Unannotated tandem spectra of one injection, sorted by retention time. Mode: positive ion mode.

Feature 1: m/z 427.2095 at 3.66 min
vs [over 50%]: m/z 427.2117
w [up to 5%]: m/z 188.9484,248.9853,257.0633,263.0943,267.0867,269.0858,271.0974,272.1308,275.1317,276.8409,277.1851,281.0476,283.1169,285.1388,287.1595,292.1826,295.0115,301.1082,303.1025,310.0110,316.6682,317.1221,325.9000,329.1764,341.2262,381.1525,385.1880,388.1682,389.1274,401.2082,407.1796,415.7218,418.6643,425.2241,425.6992

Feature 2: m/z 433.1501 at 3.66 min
vs [over 50%]: m/z 233.0438,433.1523
m [5 to 20%]: m/z 183.0717,201.1155,203.0879,207.0897,209.0630,221.0889,238.0834,245.0830,256.1106,259.0978,260.1532,263.0815,269.1212,270.0841,272.1348,275.1220,285.1320,289.1072,291.1786,293.1002,304.1244,313.3195,329.1301,349.4168,368.9196,369.8688,371.2044,371.2859,373.6790,379.1328,383.1026,387.1722,429.2165,431.2198

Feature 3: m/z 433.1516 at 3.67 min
vs [over 50%]: m/z 233.0432,433.1501
m [5 to 20%]: m/z 180.0398,201.1187,213.1138,224.0735,227.9642,234.0445,237.0797,239.2454,245.0780,247.0812,249.1091,289.1038,301.0972,302.1066,303.1474,308.8224,309.0913,319.1276,325.1754,333.1319,353.2026,370.1898,371.2005,372.1403,387.1157,387.2349,389.0519,393.0732,402.1741,402.6600,405.2223,411.1284,430.2340,431.2436

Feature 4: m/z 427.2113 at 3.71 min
vs [over 50%]: m/z 427.2100
m [5 to 20%]: m/z 259.0825,325.1531,335.1944,353.1923,369.1839,385.2003,387.1937,403.2006,425.2128
w [up to 5%]: m/z 193.0520,246.0724,257.0715,258.0484,260.0695,266.1492,273.1194,289.0231,294.2019,301.1893,302.0935,303.1218,305.0775,311.3593,315.1210,318.9865,337.1383,338.8925,339.2916,345.1404,359.1351,365.1097,370.9116,376.0687,391.1545,409.2100

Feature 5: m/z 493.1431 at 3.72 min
vs [over 50%]: m/z 227.0586,245.0711,301.1020,493.1444
s [20 to 50%]: m/z 209.0462,263.0881,281.1068,289.1021,345.1256,490.1809,490.2855,491.2553
m [5 to 20%]: m/z 153.0870,161.1257,229.0724,229.1399,232.9380,233.0450,257.0765,269.0742,271.0824,275.0829,278.9981,283.0959,290.0835,295.2070,305.0803,319.1152,325.0991,328.1363,329.1449,369.1964,370.8748,377.0010,385.1472,411.1723

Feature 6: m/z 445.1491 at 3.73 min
vs [over 50%]: m/z 445.1478
s [20 to 50%]: m/z 233.0432
m [5 to 20%]: m/z 213.1168,234.0461,235.0975,237.0819
w [up to 5%]: m/z 191.0748,193.0545,194.0557,196.0645,218.1213,227.0568,231.0760,236.1040,238.0843,241.0974,245.0680,245.9469,253.1141,271.1219,275.0948,311.0765,319.0320,333.1901,355.1958,367.1889,374.6654,381.1574,384.1139,385.1729,401.1844,403.1894,423.8977,441.2173,442.2313,443.2176

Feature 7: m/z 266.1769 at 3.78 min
vs [over 50%]: m/z 264.1988,266.1748
s [20 to 50%]: m/z 164.0743,190.0452,219.0543
m [5 to 20%]: m/z 163.0065,179.0917,181.0505,184.9914,186.1376,189.7905,205.0675,215.0163,219.1392,221.1348,233.1034,235.1223,241.0729,243.1161,245.1013,246.1069,246.1869,249.1563,250.1779,251.1063,254.1313,257.0765,259.0514,260.1004,261.0985,263.1043,263.9180

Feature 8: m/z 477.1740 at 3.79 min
vs [over 50%]: m/z 477.1740
s [20 to 50%]: m/z 263.0552
m [5 to 20%]: m/z 215.1301,347.1679,441.2531
w [up to 5%]: m/z 193.0544,208.0265,222.0837,227.0605,233.0455,234.1025,237.1068,238.1129,241.1367,247.0679,259.0746,262.0676,264.0602,265.0550,267.0953,271.1586,284.1322,289.1699,293.1502,312.0570,343.1463,366.0782,403.1334,407.1365,413.1551,442.2513,459.2546,460.2672,474.2034,474.3363,475.2883

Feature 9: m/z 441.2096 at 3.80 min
vs [over 50%]: m/z 359.1490,439.2116
s [20 to 50%]: m/z 193.0270,205.0675,221.0812,230.0887,233.0758,238.1916,239.0826,241.0091,243.1387,244.1110,245.0753,250.1131,256.1269,259.0997,261.0717,263.0799,275.1148,283.1017,286.1559,289.1246,301.1193,304.1021,308.0947,314.0840,327.1094,335.1955,340.0670,354.1273,377.1314,391.6968,401.1966,414.9293,422.1540,423.6747

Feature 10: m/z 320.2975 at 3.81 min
vs [over 50%]: m/z 320.2968
s [20 to 50%]: m/z 228.2349
w [up to 5%]: m/z 212.2412,226.2127,229.2366,318.2771

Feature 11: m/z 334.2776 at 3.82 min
vs [over 50%]: m/z 334.2770
s [20 to 50%]: m/z 242.2151
m [5 to 20%]: m/z 199.0378,203.1096,214.1852,227.0701,227.2238,230.2509,258.9055,259.0426,271.1274,276.9045,277.1437,278.0619,294.9187,317.1740,331.3351,332.2568
w [up to 5%]: m/z 193.9048,197.1597,211.1178,221.1070,225.2009,226.2198,228.2377,231.2095,234.0776,248.1042,253.0796,262.0470,269.1317,274.1640,290.1338,302.1821,307.1332,310.0334

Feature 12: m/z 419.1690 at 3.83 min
vs [over 50%]: m/z 233.0417,419.1707
s [20 to 50%]: m/z 231.1238
m [5 to 20%]: m/z 153.0475,187.1330,208.1000,209.0883,211.0622,227.1313,237.0714,245.1337,246.2221,264.1148,269.0898,277.0864,282.1292,287.1205,289.1285,292.8149,295.0625,307.1255,326.0957,353.0605,353.1841,354.1273,355.1858,356.1455,367.1156,375.1415,383.2133,387.7203,397.1512,401.2137,402.2187,403.2195,417.1992

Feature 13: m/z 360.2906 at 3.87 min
vs [over 50%]: m/z 360.2904
s [20 to 50%]: m/z 268.2290
m [5 to 20%]: m/z 226.2225,228.2345,269.2320,358.3680
w [up to 5%]: m/z 163.1123,195.1138,224.1976,225.1904,227.2010,235.9147,236.1301,240.2006,242.2224,245.0780,252.0220,254.2504,256.0351,258.0776,263.0902,266.2116,270.2428,276.2209,277.1772,279.1322,281.0588,281.1540,284.8526,294.9130,297.0798,301.1414,317.1675,339.1624,340.1493,357.3520

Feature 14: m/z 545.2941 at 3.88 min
vs [over 50%]: m/z 545.2961
s [20 to 50%]: m/z 417.1734
m [5 to 20%]: m/z 418.1835,445.2056,543.2825
w [up to 5%]: m/z 174.9952,181.0762,199.0602,203.0188,213.0486,253.0756,258.0565,262.1915,269.1003,281.1391,292.1281,305.2036,309.0129,311.0711,325.1659,329.1598,332.0973,337.0994,345.1198,371.1720,373.1021,381.8061,387.8710,394.1608,415.1701,431.1804,446.1726,457.1829,485.2434,541.2662,542.2632

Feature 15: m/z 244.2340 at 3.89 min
vs [over 50%]: m/z 244.2377
s [20 to 50%]: m/z 189.0623
m [5 to 20%]: m/z 147.0822,153.0633,160.0898,165.0719,179.0320,184.2119,199.0332,202.1115,206.1185,209.0851,211.1085,220.9547,229.0724,237.0420,239.0976,242.0835,242.1926
w [up to 5%]: m/z 166.9527

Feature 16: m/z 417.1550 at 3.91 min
vs [over 50%]: m/z 233.0458,417.1588
s [20 to 50%]: m/z 149.0263,193.0582,215.1307,267.0890,307.1444,349.0993,350.4304,355.1477,365.8465,367.1149,372.1157,373.2072,414.2591,415.2299
m [5 to 20%]: m/z 219.1015,225.9380,242.1232,249.0859,263.0696,265.0791,278.1045,281.1423,283.0977,290.1595,293.0331,309.1474,331.0828,332.0958,337.1868,348.1787,359.7635,379.1787,400.1696,403.1972

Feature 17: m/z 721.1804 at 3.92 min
vs [over 50%]: m/z 721.1768
m [5 to 20%]: m/z 187.1216,193.0514,217.0682,222.9966,237.0762,245.1385,249.0758,267.0901,268.0139,271.1516,277.0922,302.1267,319.1398,322.1021,331.0758,391.2050,393.1543,403.1236,435.1479,437.0831,443.1810,455.1022,477.1624,481.1394,511.1233,531.1392,579.0063,719.3846
w [up to 5%]: m/z 149.0280,173.0612,268.0869,304.1667,325.1410,369.1826,592.7072

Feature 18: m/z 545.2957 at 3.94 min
vs [over 50%]: m/z 545.2942
s [20 to 50%]: m/z 417.1766
m [5 to 20%]: m/z 261.0772,543.2776
w [up to 5%]: m/z 215.1005,234.1264,235.0594,248.2014,255.1485,259.0812,261.0059,262.0947,273.0043,275.1042,281.1297,289.1397,291.0832,303.0471,307.0997,315.9540,325.1643,326.1648,341.1314,347.1289,350.6691,367.1581,390.8520,392.8457,393.8318,407.6641,456.0951,513.2520,538.8503,542.1552,542.2760,543.5483

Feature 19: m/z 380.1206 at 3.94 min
vs [over 50%]: m/z 153.0318,200.0236,215.1277,216.0457,237.9162,245.0795,271.1126,277.1104,281.1341,301.0948,315.1048,321.1365,336.8654,359.1368,378.2925
s [20 to 50%]: m/z 182.1070,207.0164,217.0602,228.0894,237.0420,251.0313,256.9334,257.1058,265.9724,267.9200,268.0946,272.1413,274.1324,279.2130,285.2370,291.0536,294.1800,295.1432,297.0555,307.0662,335.1361

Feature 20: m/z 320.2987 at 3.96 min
vs [over 50%]: m/z 320.2974
s [20 to 50%]: m/z 228.2361,318.2816
m [5 to 20%]: m/z 226.2213,229.2394
w [up to 5%]: m/z 227.2212

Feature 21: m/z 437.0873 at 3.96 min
vs [over 50%]: m/z 437.0860
m [5 to 20%]: m/z 193.0536,273.0998,289.0742,295.0743,331.2233,349.1129,435.1740
w [up to 5%]: m/z 167.0351,211.0746,216.1207,219.0963,228.0316,231.0551,245.0455,246.1769,249.0766,255.0263,256.1371,259.0895,271.0758,279.0939,280.1279,301.1525,305.0714,313.0894,315.1274,330.0791,337.1346,363.0476,368.1300,370.1631,377.1372,407.1365,415.1717,435.3083

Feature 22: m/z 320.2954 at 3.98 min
vs [over 50%]: m/z 320.2970
s [20 to 50%]: m/z 228.2347,318.2794
m [5 to 20%]: m/z 226.2182,229.2392
w [up to 5%]: m/z 227.2246

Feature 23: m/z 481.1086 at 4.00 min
vs [over 50%]: m/z 481.1139
s [20 to 50%]: m/z 331.2120
m [5 to 20%]: m/z 193.0510,237.0805,249.0771,251.1020,253.1466,257.1174,264.9754,272.8884,275.1200,289.0961,290.0835,300.0762,301.0972,309.0689,309.1661,314.0533,318.2924,333.0953,355.2524,356.1455,395.1485,397.1456,399.1501,407.0594,418.1635,431.1733,477.2957,477.9468,479.2380
w [up to 5%]: m/z 243.1083,347.1803,348.2263,382.1300,395.0092

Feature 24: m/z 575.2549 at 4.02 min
vs [over 50%]: m/z 349.2365
s [20 to 50%]: m/z 350.2429,575.2628
m [5 to 20%]: m/z 341.0529,345.1254,459.2552,573.3257
w [up to 5%]: m/z 323.1856,557.2410

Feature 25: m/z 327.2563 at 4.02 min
vs [over 50%]: m/z 213.1231,224.0544,246.1857,255.0772,261.1012,262.1812,263.9077,267.1693,269.1146,287.1365,300.9866
s [20 to 50%]: m/z 176.9824,201.0888,212.0264,215.1472,218.2155,225.0785,229.0962,236.2085,244.1010,246.0769,249.1117,251.1424,259.1042,260.9544,264.1252,266.9906,270.2775,273.0675,274.1049,285.2831,291.1934,292.1717,305.1394,307.1388,310.3182

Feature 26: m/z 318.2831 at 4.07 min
vs [over 50%]: m/z 318.2840
s [20 to 50%]: m/z 226.2202
m [5 to 20%]: m/z 227.2222,228.2363
w [up to 5%]: m/z 212.2390

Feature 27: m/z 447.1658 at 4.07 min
vs [over 50%]: m/z 447.1654
s [20 to 50%]: m/z 233.0444
m [5 to 20%]: m/z 215.1312,234.0458
w [up to 5%]: m/z 216.1348,237.0834,445.1611

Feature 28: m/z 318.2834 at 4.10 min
vs [over 50%]: m/z 318.2828
s [20 to 50%]: m/z 226.2200
m [5 to 20%]: m/z 227.2236,228.2356
w [up to 5%]: m/z 229.2378

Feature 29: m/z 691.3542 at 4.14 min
vs [over 50%]: m/z 193.0535,237.0784,689.3401,691.3557
s [20 to 50%]: m/z 267.0877,689.1571
m [5 to 20%]: m/z 149.0307,194.0516,238.0844,354.0717,365.1951,481.1149,527.2879,529.2989
w [up to 5%]: m/z 150.0281,205.0538,263.0517,293.1242,301.1098,311.1119,353.1738,361.1827,365.1135,381.1618,399.1823,425.0879,426.0989,434.2762,453.1357,463.1463,530.2871,532.6534,541.1349,607.2143,629.1903,688.3054

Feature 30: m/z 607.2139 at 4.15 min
vs [over 50%]: m/z 607.2136
m [5 to 20%]: m/z 282.9809,307.1603,325.1711,343.1813
w [up to 5%]: m/z 183.0028,201.0107,228.9464,240.9669,246.9601,264.9725,265.9799,300.9934,308.1644,309.1739,326.1735,339.0074,341.1614,344.1891,345.1796,357.0155,375.0337,381.2003,399.2010,451.1937,479.1670,480.1720,547.1929,548.1922,571.1927,573.2034,589.2072,590.2053,591.2227,592.2104,605.2624

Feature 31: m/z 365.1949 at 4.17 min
vs [over 50%]: m/z 362.3063,365.1917
m [5 to 20%]: m/z 149.0265,153.0239,167.1010,209.0547,210.2203,212.1192,212.2492,228.2357,229.0801,230.2471,231.1269,233.0310,236.0755,246.1269,250.0224,254.2549,256.2630,257.0932,267.0149,269.1108,270.2439,272.1203,273.0599,281.1317,283.1279,297.1025,307.1612,321.1940,325.1663,341.1661,343.1822,345.1233,361.2886,363.3139

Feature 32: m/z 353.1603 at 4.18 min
vs [over 50%]: m/z 272.1307
s [20 to 50%]: m/z 307.1648,325.1695,343.1825
m [5 to 20%]: m/z 171.0363,172.0982,263.1216,273.1350,318.2738,344.1897,351.2042
w [up to 5%]: m/z 159.0056,195.0388,335.1569

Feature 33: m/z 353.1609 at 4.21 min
vs [over 50%]: m/z 272.1312
s [20 to 50%]: m/z 325.1740,343.1819,351.1857
m [5 to 20%]: m/z 273.1314,307.1621,344.1872
w [up to 5%]: m/z 293.0623

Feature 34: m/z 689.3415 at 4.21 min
vs [over 50%]: m/z 689.3401
s [20 to 50%]: m/z 527.2844
m [5 to 20%]: m/z 272.1302,353.1583,528.2885
w [up to 5%]: m/z 200.1116,209.1127,237.0819,273.1335,325.2382,353.6589,354.1525,355.1562,365.2273,373.1518

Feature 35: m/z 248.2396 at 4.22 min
vs [over 50%]: m/z 248.2393
s [20 to 50%]: m/z 235.9986,244.1807
m [5 to 20%]: m/z 141.0763,156.1755,161.0996,165.0719,172.0731,178.1291,187.0780,211.0437,215.1379,219.0355,221.0874,226.1393,232.0729,242.1728
w [up to 5%]: m/z 246.2169

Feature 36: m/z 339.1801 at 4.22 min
vs [over 50%]: m/z 339.1809
m [5 to 20%]: m/z 165.0228,187.0518,193.0487,202.0572,205.1679,209.0574,214.1106,216.0832,219.1770,223.9972,228.0701,231.0626,233.1618,235.0735,249.0771,256.9641,257.1794,258.9070,268.2540,271.1223,273.1388,278.0513,284.3149,292.2371,294.9130,295.0334,296.9087,297.0299,299.1241,301.0972,303.1248,314.2002,330.1254,336.2755,337.2372

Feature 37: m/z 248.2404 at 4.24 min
vs [over 50%]: m/z 248.2372
m [5 to 20%]: m/z 147.0435,150.0344,156.1862,168.0582,195.0248,201.0527,211.0715,212.0357,216.0329,220.0839,225.0861,231.0511,235.1028,237.1205,243.8621,246.2269
w [up to 5%]: m/z 193.1067,223.0537

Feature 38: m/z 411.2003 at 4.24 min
vs [over 50%]: m/z 411.2021
m [5 to 20%]: m/z 201.1136,247.0268,277.1216,312.1543,325.1531,327.1675,329.1257,340.1530,369.1495,381.1165,388.9011,408.3386,409.2256
w [up to 5%]: m/z 180.0484,200.0417,203.1096,213.0486,223.1013,229.0796,232.0632,237.1000,248.9451,280.0639,281.1210,289.1250,293.1458,302.0775,314.8629,346.9785,350.1960,352.8828,353.1554,353.3361,374.2830,385.1724

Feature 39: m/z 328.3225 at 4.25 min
vs [over 50%]: m/z 328.3257
s [20 to 50%]: m/z 326.3014
m [5 to 20%]: m/z 186.2245,201.0979,204.0464,231.1901,233.9411,235.1126,243.0863,245.0780,256.8824,265.1103,268.3001,269.1271,270.2783,271.1091,271.2797,273.1601,275.0831,277.1203,281.1530,285.1393,287.1164,288.1109,289.1319,299.1757,307.1673,310.3141,311.1993,319.1346,326.2122
w [up to 5%]: m/z 172.0898,205.1588,267.7740,271.0173,274.1535

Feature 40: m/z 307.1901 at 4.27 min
vs [over 50%]: m/z 307.1898
s [20 to 50%]: m/z 305.1705
m [5 to 20%]: m/z 150.1047,165.0695,179.0689,181.0248,193.0628,200.1499,203.0551,206.9522,207.1173,219.1392,220.1010,229.0531,231.0544,235.0148,235.0930,245.1978,249.0539,250.0212,254.1211,255.1043,257.1890,261.2428,263.1126,264.9546,271.1852,273.0885,276.1943,277.0637,288.1650,289.1289,291.0288,293.1341,302.1267,304.2834

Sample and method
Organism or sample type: Cyanobacteria
Mass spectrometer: microTOF LC
Preparation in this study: Crude extracts and 75% and 100% MeOH fractions after C8 chromatography; analysed by LC-MS on a microTOF LC instrument.
Material: culture extract
Setting: freshwater
Method: microTOF LC
Data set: Freshwater Cyanobacteria Crudes and Fractions University of Hawaii at Manoa
MassIVE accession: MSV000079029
